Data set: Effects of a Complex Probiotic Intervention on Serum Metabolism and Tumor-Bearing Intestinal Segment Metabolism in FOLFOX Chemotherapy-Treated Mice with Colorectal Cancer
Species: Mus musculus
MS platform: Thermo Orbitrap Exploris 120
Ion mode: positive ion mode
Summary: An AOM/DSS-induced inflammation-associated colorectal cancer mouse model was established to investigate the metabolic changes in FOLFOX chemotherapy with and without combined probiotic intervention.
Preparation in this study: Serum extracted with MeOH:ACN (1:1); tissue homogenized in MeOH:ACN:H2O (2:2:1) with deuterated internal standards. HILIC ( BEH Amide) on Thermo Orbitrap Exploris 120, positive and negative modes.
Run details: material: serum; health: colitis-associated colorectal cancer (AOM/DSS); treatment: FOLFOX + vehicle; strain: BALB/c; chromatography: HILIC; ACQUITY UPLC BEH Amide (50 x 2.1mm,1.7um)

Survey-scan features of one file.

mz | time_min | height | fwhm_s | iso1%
228.022 | 3.31 | 6.4e5 | 5 | -
72.277 | 3.31 | 5.3e5 | 3 | -
76.833 | 3.31 | 5.3e5 | 3 | -
530.981 | 3.31 | 4.4e5 | 5 | -
87.220 | 3.32 | 3.1e6 | 5 | -
1130.533 | 3.32 | 3.0e6 | 4 | -
1113.492 | 3.32 | 2.5e6 | 5 | 90
1171.538 | 3.32 | 2.3e6 | 3 | 169
111.892 | 3.32 | 2.2e6 | 4 | -
96.332 | 3.32 | 2.2e6 | 5 | -
72.222 | 3.32 | 1.9e6 | 4 | -
75.558 | 3.32 | 1.7e6 | 4 | -
84.669 | 3.32 | 1.7e6 | 4 | -
76.777 | 3.32 | 1.5e6 | 4 | -
105.443 | 3.32 | 1.4e6 | 5 | -
81.333 | 3.32 | 1.3e6 | 4 | -
93.781 | 3.32 | 1.2e6 | 3 | -
85.889 | 3.32 | 1.2e6 | 4 | -
254.983 | 3.32 | 1.2e6 | 7 | -
89.114 | 3.32 | 1.2e6 | 3 | -
664.998 | 3.32 | 1.1e6 | 5 | -
90.445 | 3.32 | 1.1e6 | 3 | -
95.000 | 3.32 | 1.0e6 | 3 | -
121.004 | 3.32 | 9.7e5 | 3 | -
830.993 | 3.32 | 8.7e5 | 3 | -
102.892 | 3.32 | 8.1e5 | 3 | -
99.556 | 3.32 | 7.8e5 | 3 | -
599.987 | 3.32 | 7.4e5 | 3 | -
78.220 | 3.32 | 5.9e5 | 4 | -
81.389 | 3.32 | 4.6e5 | 3 | -
1165.972 | 3.33 | 2.4e6 | 5 | 29
1084.970 | 3.33 | 1.2e6 | 4 | -
543.982 | 3.33 | 1.2e6 | 3 | -
745.479 | 3.33 | 6.2e5 | 4 | -
91.776 | 3.33 | 6.0e5 | 4 | -
87.332 | 3.33 | 5.4e5 | 3 | -
96.443 | 3.33 | 4.8e5 | 3 | -
447.019 | 3.33 | 4.5e5 | 3 | -
516.986 | 3.34 | 3.0e6 | 7 | -
1084.472 | 3.34 | 2.0e6 | 5 | -
920.966 | 3.34 | 1.7e6 | 3 | -
1166.474 | 3.34 | 1.5e6 | 4 | -
1125.473 | 3.34 | 1.4e6 | 5 | -
554.999 | 3.34 | 9.5e5 | 6 | -
1125.974 | 3.34 | 9.3e5 | 4 | -
625.985 | 3.34 | 8.4e5 | 4 | -
666.987 | 3.34 | 8.3e5 | 4 | -
82.664 | 3.34 | 7.8e5 | 5 | -
301.141 | 3.34 | 5.2e5 | 11 | -
633.454 | 3.36 | 3.1e6 | 4 | -
498.469 | 3.36 | 2.9e6 | 7 | 41
1095.949 | 3.36 | 2.9e6 | 3 | -
850.442 | 3.36 | 2.8e6 | 4 | -
1066.928 | 3.36 | 2.3e6 | 3 | -
891.443 | 3.36 | 2.2e6 | 3 | 112
973.447 | 3.36 | 2.0e6 | 3 | 77
1107.931 | 3.36 | 1.9e6 | 3 | -
1055.450 | 3.36 | 1.6e6 | 3 | 79
1014.448 | 3.36 | 1.5e6 | 3 | -
1177.952 | 3.36 | 1.3e6 | 5 | -
824.971 | 3.36 | 1.2e6 | 7 | -
906.974 | 3.36 | 1.1e6 | 6 | -
518.965 | 3.36 | 9.2e5 | 5 | -
1178.456 | 3.36 | 8.0e5 | 5 | -
880.464 | 3.36 | 6.6e5 | 5 | -
1056.931 | 3.36 | 6.0e5 | 5 | -
786.955 | 3.37 | 3.1e6 | 5 | 27
742.967 | 3.37 | 3.0e6 | 7 | -
768.439 | 3.37 | 2.9e6 | 3 | -
810.915 | 3.37 | 2.9e6 | 3 | -
984.925 | 3.37 | 2.7e6 | 5 | -
551.451 | 3.37 | 2.6e6 | 3 | -
873.901 | 3.37 | 2.5e6 | 3 | -
1078.909 | 3.37 | 2.5e6 | 3 | -
727.437 | 3.37 | 2.4e6 | 3 | -
1025.927 | 3.37 | 2.4e6 | 3 | -
592.453 | 3.37 | 2.3e6 | 7 | 48
686.436 | 3.37 | 2.3e6 | 3 | -
809.441 | 3.37 | 2.3e6 | 3 | 157
510.449 | 3.37 | 2.3e6 | 4 | 34
955.905 | 3.37 | 2.2e6 | 3 | -
974.924 | 3.37 | 2.0e6 | 5 | -
780.420 | 3.37 | 1.8e6 | 3 | -
862.423 | 3.37 | 1.8e6 | 3 | -
821.421 | 3.37 | 1.6e6 | 3 | -
645.435 | 3.37 | 1.6e6 | 3 | -
1160.913 | 3.37 | 1.6e6 | 7 | -
698.416 | 3.37 | 1.5e6 | 3 | -
766.929 | 3.37 | 1.4e6 | 5 | -
522.430 | 3.37 | 1.3e6 | 4 | -
739.419 | 3.37 | 1.3e6 | 3 | -
833.402 | 3.37 | 1.3e6 | 3 | 123
657.415 | 3.37 | 1.2e6 | 3 | -
604.432 | 3.37 | 1.2e6 | 4 | -
944.426 | 3.37 | 1.2e6 | 3 | -
792.400 | 3.37 | 1.2e6 | 2 | 90
870.939 | 3.37 | 1.2e6 | 3 | -
71.660 | 3.37 | 1.0e6 | 4 | -
80.771 | 3.37 | 1.0e6 | 7 | -
892.918 | 3.37 | 1.0e6 | 3 | -
481.428 | 3.37 | 8.7e5 | 3 | -
271.973 | 3.37 | 5.8e5 | 7 | -
728.913 | 3.38 | 3.2e6 | 4 | -
574.910 | 3.38 | 3.2e6 | 3 | -
144.985 | 3.38 | 2.9e6 | 9 | -
709.895 | 3.38 | 2.8e6 | 3 | 22
492.907 | 3.38 | 2.8e6 | 3 | -
540.948 | 3.38 | 2.7e6 | 5 | -
791.898 | 3.38 | 2.6e6 | 3 | 41
627.892 | 3.38 | 2.4e6 | 3 | 16
646.911 | 3.38 | 2.2e6 | 4 | -
544.034 | 3.38 | 2.2e6 | 2 | -
684.925 | 3.38 | 2.2e6 | 4 | -
545.889 | 3.38 | 2.0e6 | 3 | -
844.881 | 3.38 | 1.9e6 | 3 | -
774.857 | 3.38 | 1.7e6 | 3 | -
885.882 | 3.38 | 1.6e6 | 3 | -
856.861 | 3.38 | 1.6e6 | 3 | -
762.877 | 3.38 | 1.5e6 | 3 | -
721.876 | 3.38 | 1.5e6 | 2 | -
926.884 | 3.38 | 1.5e6 | 3 | -
210.956 | 3.38 | 1.4e6 | 6 | -
803.880 | 3.38 | 1.4e6 | 3 | -
967.885 | 3.38 | 1.4e6 | 3 | -
458.945 | 3.38 | 1.4e6 | 5 | -
812.895 | 3.38 | 1.3e6 | 3 | -
626.037 | 3.38 | 1.3e6 | 2 | -
563.431 | 3.38 | 1.2e6 | 3 | -
624.929 | 3.38 | 1.2e6 | 3 | -
376.942 | 3.38 | 9.5e5 | 5 | -
834.878 | 3.38 | 9.0e5 | 3 | -
788.934 | 3.38 | 8.5e5 | 4 | -
575.412 | 3.38 | 8.4e5 | 3 | -
706.930 | 3.38 | 7.8e5 | 3 | -
894.900 | 3.38 | 7.2e5 | 3 | -
916.880 | 3.38 | 6.3e5 | 3 | -
790.889 | 3.38 | 5.0e5 | 3 | -
493.409 | 3.38 | 5.0e5 | 3 | -
344.984 | 3.38 | 4.8e5 | 8 | -
872.921 | 3.38 | 4.8e5 | 3 | -
321.986 | 3.39 | 2.7e6 | 3 | -
462.031 | 3.39 | 2.4e6 | 3 | -
639.873 | 3.39 | 1.8e6 | 3 | -
692.855 | 3.39 | 1.8e6 | 3 | -
403.988 | 3.39 | 1.8e6 | 2 | -
680.874 | 3.39 | 1.7e6 | 3 | -
216.022 | 3.39 | 1.6e6 | 2 | -
598.871 | 3.39 | 1.5e6 | 3 | -
651.853 | 3.39 | 1.4e6 | 3 | -
733.856 | 3.39 | 1.2e6 | 3 | -
256.014 | 3.39 | 1.2e6 | 3 | -
463.886 | 3.39 | 1.1e6 | 3 | -
516.868 | 3.39 | 1.1e6 | 3 | -
730.893 | 3.39 | 1.1e6 | 4 | -
626.883 | 3.39 | 1.1e6 | 4 | -
451.906 | 3.39 | 1.0e6 | 4 | -
648.890 | 3.39 | 8.9e5 | 4 | -
443.982 | 3.39 | 8.7e5 | 3 | -
475.867 | 3.39 | 8.7e5 | 3 | -
564.909 | 3.39 | 8.6e5 | 5 | -
663.834 | 3.39 | 8.6e5 | 3 | -
361.979 | 3.39 | 8.6e5 | 3 | -
786.839 | 3.39 | 7.1e5 | 3 | -
569.850 | 3.39 | 6.9e5 | 3 | -
482.906 | 3.39 | 5.4e5 | 4 | -
460.924 | 3.39 | 5.0e5 | 3 | -
422.050 | 3.40 | 2.8e6 | 3 | -
446.011 | 3.40 | 2.1e6 | 2 | -
298.036 | 3.40 | 1.5e6 | 3 | -
551.975 | 3.40 | 1.4e6 | 2 | -
610.852 | 3.40 | 1.2e6 | 5 | -
652.846 | 3.40 | 8.1e5 | 4 | -
487.848 | 3.40 | 6.8e5 | 3 | -
279.975 | 3.40 | 6.7e5 | 3 | -
345.947 | 3.40 | 6.4e5 | 5 | -
670.872 | 3.40 | 5.5e5 | 4 | -
385.940 | 3.40 | 3.4e5 | 5 | -
216.033 | 3.41 | 2.3e6 | 3 | -
321.997 | 3.41 | 2.3e6 | 3 | -
90.055 | 3.41 | 2.1e6 | 4 | -
387.969 | 3.41 | 2.0e6 | 3 | -
282.005 | 3.41 | 1.6e6 | 3 | -
544.881 | 3.41 | 1.2e6 | 5 | -
493.933 | 3.41 | 7.2e5 | 2 | -
541.819 | 3.41 | 6.5e5 | 3 | -
575.937 | 3.41 | 4.4e5 | 2 | -
427.963 | 3.41 | 4.3e5 | 2 | -
566.888 | 3.41 | 4.1e5 | 3 | -
908.743 | 3.41 | 3.9e5 | 3 | -
672.852 | 3.41 | 3.9e5 | 3 | -
665.818 | 3.41 | 3.6e5 | 3 | -
650.874 | 3.41 | 3.2e5 | 3 | -
754.854 | 3.41 | 2.8e5 | 3 | -
930.725 | 3.41 | 2.7e5 | 3 | -
471.951 | 3.41 | 2.5e5 | 2 | -
758.813 | 3.41 | 2.4e5 | 5 | -
170.033 | 3.42 | 2.1e6 | 3 | -
528.849 | 3.42 | 1.3e6 | 6 | -
400.903 | 3.42 | 1.1e6 | 5 | -
133.074 | 3.42 | 1.1e6 | 2 | -
